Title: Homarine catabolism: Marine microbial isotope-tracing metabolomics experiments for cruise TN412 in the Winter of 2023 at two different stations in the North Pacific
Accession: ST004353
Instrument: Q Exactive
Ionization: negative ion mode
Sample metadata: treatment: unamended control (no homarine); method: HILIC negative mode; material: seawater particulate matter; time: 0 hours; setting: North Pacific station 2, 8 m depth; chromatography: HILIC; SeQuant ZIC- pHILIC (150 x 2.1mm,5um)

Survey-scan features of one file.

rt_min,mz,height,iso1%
9.08,255.100,7.3e4,-
9.08,103.998,6.9e4,-
9.08,158.035,6.8e4,-
9.08,188.093,6.7e4,-
9.08,176.082,6.1e4,-
9.08,96.969,4.6e4,-
9.10,122.035,4.7e5,-
9.10,110.035,4.4e5,-
9.10,123.055,4.3e5,-
9.10,111.055,3.8e5,-
9.10,124.051,3.7e5,-
9.10,138.066,2.9e5,-
9.10,93.008,2.5e5,-
9.10,97.040,2.5e5,-
9.10,177.078,2.4e5,-
9.10,96.056,2.3e5,-
9.10,121.040,2.3e5,-
9.10,144.056,2.2e5,-
9.10,76.987,2.2e5,-
9.10,108.056,2.1e5,-
9.10,149.046,2.1e5,-
9.10,69.008,1.8e5,-
9.10,89.013,1.8e5,-
9.10,161.046,1.7e5,-
9.10,161.083,1.4e5,-
9.10,111.019,1.4e5,-
9.10,164.046,1.2e5,-
9.10,135.030,1.2e5,-
9.10,174.078,1.2e5,-
9.10,98.035,1.1e5,-
9.10,162.078,1.1e5,-
9.10,119.060,1.1e5,-
9.10,183.067,8.4e4,-
9.10,94.004,8.2e4,-
9.10,117.020,7.8e4,-
9.10,84.044,7.5e4,-
9.10,138.030,7.1e4,-
9.10,148.062,7.0e4,-
9.10,200.057,7.0e4,-
9.10,123.019,6.8e4,-
9.10,79.029,6.8e4,-
9.10,76.003,6.7e4,-
9.10,147.030,6.1e4,-
9.10,95.975,5.2e4,-
9.10,139.062,5.1e4,-
9.10,72.992,4.7e4,-
9.12,102.055,1.5e5,-
9.12,418.867,5.0e4,-
9.12,87.008,4.7e4,-
9.13,180.958,8.7e4,-
9.15,246.930,6.9e4,-
9.16,211.912,4.3e4,-
9.18,204.089,4.5e4,-
9.21,116.071,8.8e4,-
9.21,162.900,6.3e4,-
9.22,61.027,8.2e4,-
9.24,163.896,1.3e5,-
9.24,165.894,1.2e5,-
9.24,253.093,8.2e4,-
9.24,396.812,5.4e4,-
9.24,332.838,5.4e4,-
9.25,290.848,7.5e4,-
9.27,91.021,2.3e5,-
9.27,61.115,2.2e5,-
9.28,61.036,8.3e4,-
9.28,292.846,6.4e4,-
9.28,330.840,4.6e4,-
9.30,224.875,6.9e4,-
9.31,74.024,1.7e5,-
9.31,152.046,1.5e5,-
9.31,117.020,7.4e4,-
9.31,117.045,6.6e4,-
9.33,82.029,4.4e5,-
9.33,66.009,3.4e5,-
9.33,61.017,2.8e5,-
9.33,65.997,2.6e5,-
9.33,111.055,2.4e5,-
9.33,95.024,2.3e5,-
9.33,108.019,2.2e5,-
9.33,138.066,1.9e5,-
9.33,101.060,1.4e5,-
9.33,135.055,9.8e4,-
9.33,218.896,9.6e4,-
9.33,222.817,8.7e4,-
9.33,305.680,7.8e4,-
9.33,174.078,7.1e4,-
9.33,174.067,6.9e4,-
9.33,120.019,6.2e4,-
9.33,188.057,5.8e4,-
9.35,294.689,2.0e5,-
9.35,296.687,2.0e5,-
9.35,110.043,1.2e5,-
9.35,179.057,8.7e4,-
9.35,94.004,7.5e4,-
9.35,140.977,7.2e4,-
9.35,377.603,5.9e4,-
9.36,303.682,9.7e4,-
9.38,252.884,2.7e5,-
9.38,388.639,1.3e5,-
9.38,298.686,6.7e4,-
9.38,494.544,6.2e4,-
9.38,78.905,6.0e4,-
9.38,212.236,5.7e4,-
9.39,78.954,1.1e5,-
9.39,492.546,9.6e4,-
9.39,179.844,6.6e4,-
9.41,80.877,1.3e5,-
9.41,80.954,1.2e5,-
9.41,120.908,1.0e5,-
9.41,78.881,9.2e4,-
9.41,222.764,5.9e4,-
9.41,72.008,5.3e4,-
9.41,157.012,4.9e4,-
9.42,78.905,7.5e4,-
9.44,180.841,4.8e5,-
9.44,87.044,3.4e5,-
9.44,260.741,3.3e5,-
9.44,254.882,3.0e5,-
9.44,214.080,1.6e5,-
9.44,390.638,1.3e5,-
9.44,151.025,9.9e4,-
9.44,245.808,9.5e4,-
9.44,301.683,8.6e4,-
9.44,181.842,7.6e4,-
9.46,266.735,4.2e5,-
9.46,308.676,1.6e5,-
9.46,300.685,1.2e5,-
9.46,208.110,9.8e4,-
9.46,282.735,9.4e4,-
9.46,488.550,6.2e4,-
9.46,115.029,6.2e4,-
9.46,268.732,5.5e4,-
9.46,212.132,4.8e4,-
9.46,243.810,4.5e4,-
9.47,155.001,5.1e5,-
9.47,178.843,4.9e5,-
9.47,286.731,2.1e5,-
9.47,386.641,1.3e5,-
9.47,158.844,1.3e5,-
9.47,490.548,1.3e5,-
9.49,160.842,2.3e5,-
9.49,263.924,1.9e5,-
9.49,115.075,1.8e5,-
9.49,61.027,8.6e4,-
9.49,96.969,5.5e4,-
9.50,161.083,9.2e4,-
9.50,135.067,7.9e4,-
9.50,110.043,7.8e4,-
9.50,92.032,6.2e4,-
9.50,226.906,5.1e4,-
9.52,265.922,3.0e5,-
9.52,267.920,1.6e5,-
9.52,162.840,1.5e5,-
9.52,61.998,1.2e5,-
9.54,284.733,1.9e5,-
9.54,288.729,6.9e4,-
9.54,201.078,5.4e4,-
9.55,304.681,4.5e5,-
9.55,61.004,7.5e4,-
9.55,140.046,4.6e4,-
9.57,306.678,3.9e5,-
9.57,302.683,3.4e5,-
9.57,218.896,7.4e4,-
9.57,328.782,6.0e4,-
9.57,212.876,4.4e4,-
9.58,288.790,9.8e4,-
9.58,153.066,5.1e4,-
9.58,146.024,4.8e4,-
9.60,61.001,4.6e5,-
9.60,118.910,8.7e4,-
9.60,138.019,5.6e4,-
9.62,224.875,9.0e4,-
9.62,93.045,7.2e4,-
9.62,76.990,6.0e4,-
9.62,212.018,5.2e4,-
9.63,61.036,9.8e4,-
9.63,292.846,7.6e4,-
9.65,226.873,1.3e5,-
9.65,305.680,7.5e4,-
9.65,212.236,5.1e4,-
9.66,163.896,1.2e5,-
9.66,290.848,6.9e4,-
9.66,94.913,5.3e4,-
9.68,214.081,1.6e5,-
9.68,332.839,4.9e4,-
9.69,61.017,2.4e5,-
9.71,165.894,1.2e5,-
9.71,398.810,5.4e4,-
9.71,330.841,5.1e4,-
9.72,61.002,2.3e5,-
9.72,125.035,1.3e5,-
9.72,76.987,1.1e5,-
9.72,152.046,8.7e4,-
9.72,113.035,7.1e4,-
9.72,156.056,6.5e4,-
9.72,228.089,6.0e4,-
9.72,150.030,6.0e4,-
9.72,75.993,5.2e4,-
9.72,230.105,4.4e4,-
9.72,115.029,4.2e4,-
9.74,148.051,5.2e5,9
9.74,131.035,5.0e5,-
9.74,136.051,4.9e5,-
9.74,105.045,4.9e5,-
9.74,163.062,4.8e5,-
9.74,134.035,4.7e5,-
9.74,66.009,4.6e5,-
9.74,82.029,4.5e5,-
9.74,133.051,4.3e5,-
9.74,123.055,4.1e5,-
9.74,118.040,4.0e5,-
9.74,171.067,3.7e5,-
9.74,122.035,3.5e5,-
9.74,130.040,3.3e5,-
9.74,157.051,3.3e5,-
9.74,162.959,3.1e5,-
9.74,188.939,3.0e5,-
9.74,95.024,3.0e5,-
9.74,175.062,2.9e5,-
9.74,147.067,2.8e5,-
9.74,159.067,2.7e5,-
9.74,90.009,2.6e5,-
9.74,110.035,2.6e5,-
9.74,138.066,2.5e5,-
9.74,108.019,2.4e5,-
9.74,189.078,2.4e5,-
9.74,162.067,2.4e5,-
9.74,173.083,2.3e5,-
9.74,186.078,2.0e5,-
9.74,202.073,1.7e5,-
9.74,149.046,1.7e5,-
9.74,200.094,1.7e5,-
9.74,93.008,1.7e5,-
9.74,99.019,1.6e5,-
9.74,121.040,1.5e5,-
9.74,198.078,1.5e5,-
9.74,69.008,1.5e5,-
9.74,160.062,1.5e5,-
9.74,135.067,1.5e5,-
9.74,116.024,1.4e5,-
9.74,225.089,1.2e5,-
9.74,164.046,1.2e5,-
9.74,160.051,1.2e5,-
9.74,119.024,1.2e5,-
9.74,184.062,1.2e5,-
9.74,89.013,1.2e5,-
9.74,190.073,1.2e5,-
9.74,133.040,1.1e5,-
9.74,166.062,1.1e5,-
9.74,146.035,1.0e5,-
9.74,173.046,9.9e4,-
9.74,104.024,9.8e4,-
9.74,135.055,9.6e4,-
9.74,191.093,9.2e4,-
9.74,162.078,9.1e4,-
9.74,158.047,8.8e4,-
9.74,174.078,8.8e4,-
9.74,216.089,8.8e4,-
9.74,96.008,8.7e4,-
9.74,161.083,8.7e4,-
9.74,127.050,8.6e4,-
9.74,110.043,8.6e4,-
9.74,165.078,8.5e4,-
9.74,164.082,8.3e4,-
9.74,201.078,8.1e4,-
9.74,119.060,7.6e4,-
9.74,135.030,7.4e4,-
9.74,185.083,6.9e4,-
9.74,84.027,5.7e4,-
9.74,158.072,5.7e4,-
9.74,237.089,5.5e4,-
9.74,203.093,5.3e4,-
9.74,95.060,5.1e4,-
9.74,188.057,5.0e4,-
9.74,147.030,4.8e4,-
9.74,312.012,4.7e4,-
9.74,117.045,4.4e4,-
9.74,255.100,4.3e4,-
9.74,151.062,4.3e4,-
9.76,210.078,6.9e4,-
9.77,114.055,9.2e4,-
9.77,282.085,5.0e4,-
9.79,61.017,4.2e5,-
9.79,400.868,1.7e5,-
9.79,211.912,6.2e4,-
9.79,164.898,5.7e4,-
9.82,103.998,5.2e4,-
9.83,74.993,3.0e5,-
9.83,294.904,2.3e5,-
9.83,73.028,2.1e5,-
9.83,506.833,6.5e4,-
9.83,352.895,6.1e4,-
9.83,250.921,4.7e4,-
9.85,334.897,1.9e5,-
9.85,312.902,8.0e4,-
9.87,228.932,3.3e5,-
9.87,246.930,9.0e4,-
9.87,283.907,5.0e4,-
9.87,268.925,4.9e4,-
9.88,172.957,7.5e4,-
9.90,116.928,1.7e5,-
9.90,61.002,1.3e5,-
9.90,180.958,1.2e5,-
9.90,418.867,5.4e4,-
9.91,440.861,9.3e4,-
9.91,98.035,5.9e4,-
9.91,94.913,5.5e4,-
9.91,137.046,5.4e4,-
9.93,66.009,2.5e5,-
9.93,108.019,1.6e5,-
9.93,76.987,8.2e4,-
9.93,110.043,7.1e4,-
9.93,117.020,5.7e4,-
9.93,94.029,5.4e4,-
9.93,76.003,5.0e4,-
9.93,164.082,4.8e4,-
9.93,79.029,4.6e4,-
9.94,160.062,7.0e4,-
9.94,158.047,5.0e4,-
9.96,158.072,5.6e4,-
9.96,188.057,5.6e4,-
9.96,184.968,5.0e4,-
9.97,90.970,2.5e5,-
9.97,140.965,9.2e4,-
9.97,260.731,6.0e4,-
9.97,352.863,5.6e4,-
9.99,87.044,2.5e5,-
9.99,92.927,2.2e5,-
9.99,414.163,1.3e5,-
9.99,180.926,9.1e4,-
9.99,246.898,7.8e4,-
9.99,394.851,4.4e4,-
10.00,214.783,7.9e4,-
10.00,286.891,6.7e4,-
10.02,118.951,4.3e4,-
10.04,134.894,5.1e5,-
10.04,216.780,8.8e4,-
10.05,198.892,7.1e4,-
10.05,218.778,5.0e4,-
10.05,140.933,4.9e4,-
10.05,180.066,4.4e4,-
10.05,212.786,4.3e4,-
10.07,61.017,2.0e5,-
10.07,129.091,6.3e4,-
10.07,238.885,4.6e4,-
10.08,130.040,3.2e5,-
10.08,118.040,3.0e5,-
10.08,61.001,1.8e5,-
10.08,173.083,1.0e5,-
10.08,187.062,9.2e4,-
10.08,197.808,8.4e4,-
10.08,119.946,7.0e4,-
10.08,135.067,5.3e4,-
10.08,108.039,4.8e4,-
10.08,200.889,4.5e4,-
10.08,115.029,4.4e4,-
10.10,171.067,2.9e5,-
10.10,133.040,1.2e5,-
10.10,152.995,6.0e4,-
10.10,117.045,5.3e4,-
10.10,122.071,4.6e4,-
10.10,199.805,4.3e4,-
10.12,136.891,2.7e5,-
10.12,260.981,6.6e4,-
10.12,250.835,5.8e4,-
10.12,195.810,5.2e4,-
10.12,132.920,4.6e4,-
10.13,172.830,1.7e5,-
10.13,135.894,9.9e4,-
10.13,253.093,9.9e4,-
10.13,61.036,6.7e4,-
10.13,162.078,5.6e4,-
10.15,170.833,2.8e5,-
10.15,168.836,2.0e5,-
10.18,289.070,1.1e5,-
10.18,258.983,8.8e4,-
10.18,174.828,7.3e4,-
10.18,162.838,6.2e4,-
10.18,71.013,5.6e4,-
10.20,182.930,1.7e5,-
10.21,184.927,9.4e4,-
10.21,142.040,6.3e4,-
10.21,291.067,6.1e4,-
10.21,158.072,5.5e4,-
10.21,61.005,5.3e4,-
10.21,115.029,5.3e4,-
10.21,169.051,5.1e4,-
10.23,217.030,1.7e5,-
10.23,160.841,7.5e4,-
10.23,132.867,6.9e4,-
10.23,134.864,4.5e4,-
10.24,187.097,4.4e5,11
10.24,158.908,7.8e4,-
10.24,165.019,4.5e4,-
10.26,215.033,5.0e5,-
10.26,93.044,6.5e4,-
10.27,208.934,3.8e5,-
10.27,74.961,2.5e5,-
10.27,212.960,5.5e4,-
10.27,103.998,4.3e4,-
